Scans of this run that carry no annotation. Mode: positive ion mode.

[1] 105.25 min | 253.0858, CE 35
211.986 100
234.877 67
150.946 59
225.072 40
238.156 21
229.795 18
208.956 17
224.269 16
210.110 16
217.156 14
211.082 12
237.248 11
129.053 10
197.055 10
152.081 9
212.863 9
206.914 9
223.260 9

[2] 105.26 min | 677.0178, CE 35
659.001 100
630.453 76
631.578 70
633.635 59
648.220 52
587.855 50
578.868 41
635.724 39
597.637 34
611.317 33
600.919 33
649.528 30
629.334 29
668.306 24
646.055 21
577.570 20
488.342 19
659.821 19

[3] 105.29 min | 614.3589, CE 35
595.841 100
596.699 59
572.834 54
599.640 34
523.730 34
553.591 33
572.175 32
593.357 32
555.911 30
605.605 25
576.113 25
550.845 21
541.883 20
598.748 19
604.567 18
459.512 18
590.533 17
570.882 17

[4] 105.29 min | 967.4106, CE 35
851.014 100
949.685 77
946.356 47
910.530 45
679.118 40
885.584 36
852.755 35
775.680 29
962.974 27
945.511 27
720.450 21
861.487 15
912.667 13
683.139 13
887.700 12
951.887 11
920.669 8
892.879 7

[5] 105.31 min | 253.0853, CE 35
234.836 100
151.046 43
212.017 42
225.073 40
209.069 23
224.178 18
238.054 15
235.911 15
210.167 10
211.120 9
217.051 7
233.086 6
212.988 6
169.058 5
104.944 5
236.887 4
180.792 4
207.120 4

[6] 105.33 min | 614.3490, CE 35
568.029 100
523.473 93
595.700 90
600.960 63
593.928 54
599.897 52
591.602 49
572.954 49
604.655 46
596.693 42
592.929 41
452.289 40
598.306 30
585.607 30
611.255 27
574.845 25
570.145 23
526.879 21

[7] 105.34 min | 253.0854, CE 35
234.945 100
151.031 65
225.073 61
211.981 43
208.981 29
237.273 24
238.133 21
197.122 18
224.122 17
210.254 16
206.968 15
243.247 15
217.133 14
235.909 13
151.949 12
226.151 11
196.054 9
105.012 8

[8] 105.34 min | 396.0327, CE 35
377.760 100
276.055 52
305.937 45
378.903 21
352.099 20
375.382 20
365.935 18
354.899 15
381.179 14
384.281 11
387.468 10
347.741 8
367.912 8
337.744 8
364.853 8
368.802 7
313.130 7
382.048 7

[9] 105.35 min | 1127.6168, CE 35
1040.698 100
1100.169 66
1038.297 45
941.747 17

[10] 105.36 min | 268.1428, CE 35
212.126 100
249.824 36
252.108 6
224.934 4
226.915 4
240.025 3
196.214 2
224.021 2
182.011 2

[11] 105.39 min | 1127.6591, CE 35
1111.780 100
1036.937 84
1083.177 43
1013.410 43

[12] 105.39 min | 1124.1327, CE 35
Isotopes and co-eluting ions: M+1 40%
1029.208 100
1031.487 56
891.141 26
758.389 24

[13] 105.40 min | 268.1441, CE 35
212.124 100
249.874 36
252.094 7
226.880 4
182.065 4
196.051 3
239.943 3
183.996 3
253.085 2
235.857 2
258.882 2
250.943 2

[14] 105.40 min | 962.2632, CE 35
901.435 100
919.364 58
947.732 51
879.452 42
854.932 25
915.399 25
908.759 20
916.594 11
813.881 11

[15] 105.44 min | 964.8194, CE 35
946.863 100
919.544 55
942.305 54
743.895 42
665.623 29
903.992 25
912.725 21
921.655 18
911.532 17
890.411 15
865.502 14
937.428 12

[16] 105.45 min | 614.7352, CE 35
596.080 100
596.833 53
568.032 33
600.393 31
584.794 31
586.430 28
594.122 25
551.806 22
573.674 19
572.330 18
606.274 16
545.647 15
599.710 15
582.165 15
570.042 15
592.415 12
540.241 12
425.157 11

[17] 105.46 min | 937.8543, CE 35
894.148 100
885.539 44
873.554 37
596.175 31
855.408 26
921.584 26
906.648 26
877.305 24
427.701 21
879.387 16
417.208 10
747.468 10
835.817 10
563.505 8

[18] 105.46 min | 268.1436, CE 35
212.034 100
249.826 34
252.103 8
224.858 4
182.055 3
240.952 2
239.003 2
184.091 2

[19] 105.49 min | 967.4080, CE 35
936.878 100
953.463 76
937.574 68
948.497 35
918.847 30
931.238 24
928.303 17
713.517 8

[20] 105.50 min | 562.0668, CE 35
543.673 100
520.755 43
533.408 34
517.615 28
531.955 24
544.730 23
523.742 22
518.752 20
519.861 18
535.024 16
526.045 15
549.360 13
522.371 12
247.257 11
528.476 9
379.821 9
433.875 9
521.752 8

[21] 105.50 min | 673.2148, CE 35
654.465 100
645.875 76
491.217 69
649.954 65
648.387 57
629.202 51
664.656 49
603.625 38
636.767 33
663.661 33
658.158 32
655.346 29
667.667 29
465.445 28
637.657 21
611.063 20
586.831 20
626.801 18

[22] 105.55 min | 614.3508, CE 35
595.634 100
523.860 63
582.507 49
578.343 38
554.861 37
596.706 33
587.348 31
600.498 30
552.944 29
539.779 25
605.008 25
541.739 23
551.700 21
494.021 21
561.092 20
556.111 20
534.514 19
496.855 18

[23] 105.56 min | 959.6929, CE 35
916.590 100
900.777 71
882.603 61
811.470 44
869.056 42
913.688 24
689.605 24
941.706 22
856.604 20
952.305 17

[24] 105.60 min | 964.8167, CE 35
797.820 100
947.111 86
875.383 36
923.630 35
890.629 26
553.184 18
736.683 11
950.454 11
918.332 10

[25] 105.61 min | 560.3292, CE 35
541.845 100
542.944 95
554.879 50
519.758 34
514.888 30
550.811 28
540.326 24
499.187 20
548.363 18
544.231 17
497.925 15
516.953 15
323.666 14
520.637 14
513.898 14
487.909 11
481.260 11
485.921 11

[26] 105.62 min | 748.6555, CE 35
730.650 100
741.808 99
659.526 50
704.772 41
703.435 27
612.907 26
613.895 22
712.493 20
682.237 18
631.848 16
690.476 16
732.478 16
733.756 14
561.081 11
660.367 11
684.721 10
603.878 8

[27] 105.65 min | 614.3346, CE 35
595.768 100
541.692 97
605.485 70
521.819 61
602.950 60
585.893 60
596.569 36
568.820 36
569.920 34
584.817 32
568.004 30
573.482 29
415.511 27
523.723 24
576.019 24
477.911 22
422.352 22
492.785 22

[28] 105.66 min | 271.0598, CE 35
252.864 100
243.070 26
229.888 14
226.877 14
261.798 13
242.281 10
239.005 10
239.925 10
118.917 9
224.988 9
153.031 8
228.937 5
257.060 5
255.064 5
196.904 5
187.136 5
240.983 4
253.987 4

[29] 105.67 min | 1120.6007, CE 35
776.780 100

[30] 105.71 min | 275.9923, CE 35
173.943 100
228.008 85
258.008 74
199.960 49
169.997 41
197.894 28
215.918 27
209.997 26
246.038 18
181.955 16
240.116 14
217.883 8
234.850 7
216.858 6
204.042 6
187.001 5
239.216 4
213.941 4

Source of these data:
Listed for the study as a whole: Petroselinum crispum, blank sample
Instrument: LTQ-FT (Thermo Fisher Scientific)
Sample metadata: organism: Petroselinum crispum; treatment: cultivation shelf grown, 15N labeled; tissue: root; cultivar: Paramount
Study: LC-MS analysis of parsley
